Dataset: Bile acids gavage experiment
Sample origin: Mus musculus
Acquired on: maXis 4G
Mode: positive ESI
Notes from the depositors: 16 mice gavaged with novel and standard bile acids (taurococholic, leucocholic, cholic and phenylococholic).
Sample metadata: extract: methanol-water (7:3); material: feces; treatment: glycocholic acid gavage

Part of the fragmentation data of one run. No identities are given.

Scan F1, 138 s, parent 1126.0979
strong (>30%): 188.071 205.098
medium (5-30%): 189.076 206.100 922.006
weak (<5%): 146.065 190.072

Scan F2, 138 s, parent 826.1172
strong (>30%): 188.071 205.096 622.029
medium (5-30%): 189.073 206.108 623.031
weak (<5%): 132.018 138.056 159.090 204.087 234.033 248.961 310.091 630.976

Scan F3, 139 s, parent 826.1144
strong (>30%): 188.071 205.096 622.029
medium (5-30%): 189.076 205.066 623.030
weak (<5%): 146.067 159.093 200.059 204.087 206.100 456.249 621.955 710.221

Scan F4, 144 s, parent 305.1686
strong (>30%): 100.081 137.110
medium (5-30%): 82.946 110.063 111.095 116.072 122.072 146.065 152.108 156.077 169.137 221.122 264.202 266.119

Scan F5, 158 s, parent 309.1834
strong (>30%): 173.130 175.122 201.124
medium (5-30%): 84.087 86.101 120.087 129.107 158.095 227.103 229.118 266.188 269.126 287.136 304.164

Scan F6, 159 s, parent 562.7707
strong (>30%): 197.129 385.160
medium (5-30%): 104.060 134.101 175.090 185.093 203.106 208.057 223.109 241.119 316.133 334.150 475.174 560.389

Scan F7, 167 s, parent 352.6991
strong (>30%): 159.114 175.120 276.167
medium (5-30%): 84.086 86.103 114.097 116.074 136.078 147.117 158.092 160.115 215.140 243.134 259.140

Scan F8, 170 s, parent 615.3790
strong (>30%): 175.122 201.121 208.059 615.380
medium (5-30%): 120.081 162.055 183.113 213.154 229.121 257.164 272.174 274.187 342.200 370.236

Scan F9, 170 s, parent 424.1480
strong (>30%): 144.083
medium (5-30%): 86.101 110.073 130.070 145.090 162.056 217.097
weak (<5%): 84.086 97.036 130.104 146.058 156.082 203.117 207.083

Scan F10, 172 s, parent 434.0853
strong (>30%): 162.057 208.060 230.042
medium (5-30%): 163.059 190.051 209.066 282.029 300.038
weak (<5%): 110.075 127.053 138.073 227.108 262.155 301.130

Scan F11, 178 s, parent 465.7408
strong (>30%): 187.108 201.124
medium (5-30%): 86.102 110.076 155.121 166.092 215.103 223.109 227.106 240.130 257.130 258.147 449.237 462.241

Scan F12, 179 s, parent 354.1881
strong (>30%): 120.084 147.115 191.119 230.075
medium (5-30%): 84.086 86.103 121.085 130.086 136.075 184.070 194.082 201.124 202.085 264.123

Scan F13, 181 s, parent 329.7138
strong (>30%): 86.102 120.084 132.048 175.122
medium (5-30%): 105.062 110.075 116.072 133.052 156.118 158.094 173.130 182.085 185.166 244.109

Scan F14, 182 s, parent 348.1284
strong (>30%): 132.047 348.130
medium (5-30%): 86.102 103.061 105.064 110.072 133.051 136.073 137.049 216.116 244.107 313.089 330.119 331.128

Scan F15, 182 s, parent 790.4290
strong (>30%): 640.376 641.385 790.423
medium (5-30%): 173.130 175.118 204.077 243.086 405.155 413.207 414.211 472.216 768.448 769.395 788.438

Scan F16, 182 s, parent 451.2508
strong (>30%): 157.137 185.130 311.133
medium (5-30%): 86.102 129.105 130.087 147.114 158.139 215.139 240.096 258.107 258.143 276.153 329.144

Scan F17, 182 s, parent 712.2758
strong (>30%): 330.118 348.129
medium (5-30%): 213.124 331.126 349.127 350.117 370.108
weak (<5%): 175.121 191.109 195.120 207.058 261.104 300.152 348.083

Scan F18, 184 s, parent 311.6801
strong (>30%): 120.085
medium (5-30%): 84.086 86.102 113.065 121.085 129.104 130.090 141.064 147.119 189.143 233.163 235.112 244.163 260.198

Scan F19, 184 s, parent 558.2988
strong (>30%): 215.139 243.134 439.183
medium (5-30%): 116.076 156.073 187.107 197.133 200.104 213.121 216.106 225.121 422.155 440.189 531.315

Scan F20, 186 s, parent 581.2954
strong (>30%): 202.083 273.119
medium (5-30%): 147.112 174.092 200.098 245.124 267.168 274.122 375.163 392.195 393.195 420.189 457.281 581.291

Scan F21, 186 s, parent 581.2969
strong (>30%): 202.082 273.118
medium (5-30%): 174.087 185.091 203.085 204.087 211.141 267.162 268.134 375.164 420.187 457.279 467.220 581.301

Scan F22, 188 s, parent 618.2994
strong (>30%): 206.118 442.269 443.272
medium (5-30%): 205.132 207.120 220.133 276.206 277.189 294.219 382.147 425.241 540.008 618.296
weak (<5%): 136.080

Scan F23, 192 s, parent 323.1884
strong (>30%): 162.057 164.106
medium (5-30%): 84.086 130.067 130.087 146.063 147.116 159.095 165.115 166.090 183.082 225.102 270.121 272.177

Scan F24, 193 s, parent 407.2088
strong (>30%): 120.086 130.088 136.079 147.115 214.047 246.123 247.108 294.179 403.155
medium (5-30%): 129.105 175.121 201.122 229.118 275.103

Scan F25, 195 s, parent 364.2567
strong (>30%): 107.053 128.110
medium (5-30%): 110.076 120.086 129.113 130.068 136.081 156.083 159.094 198.197 206.119 216.206 220.134 251.100

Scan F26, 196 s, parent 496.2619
strong (>30%): 187.145
medium (5-30%): 116.074 175.119 188.147 215.140 228.134 230.077 268.090 451.264 452.261 466.272 467.267 493.277 494.281

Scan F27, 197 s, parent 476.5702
strong (>30%): 120.084 157.135 185.128 219.150
medium (5-30%): 86.100 130.089 159.114 175.117 187.138 201.126 220.152 229.126 247.143 417.220

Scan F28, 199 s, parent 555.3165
strong (>30%): 229.092 244.163 328.158 458.265 459.261 553.300
medium (5-30%): 116.074 147.079 201.123 212.068 283.138 315.138 379.187 426.235

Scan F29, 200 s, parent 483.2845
strong (>30%): 253.140
medium (5-30%): 110.075 147.116 159.092 187.149 200.139 201.124 203.104 206.117 235.094 251.128 254.144 296.121
weak (<5%): 252.129

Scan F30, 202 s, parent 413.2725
strong (>30%): 183.151
medium (5-30%): 84.086 86.103 109.044 120.084 147.085 184.160 199.182 211.144 212.140 227.168 229.123
weak (<5%): 177.106 213.160
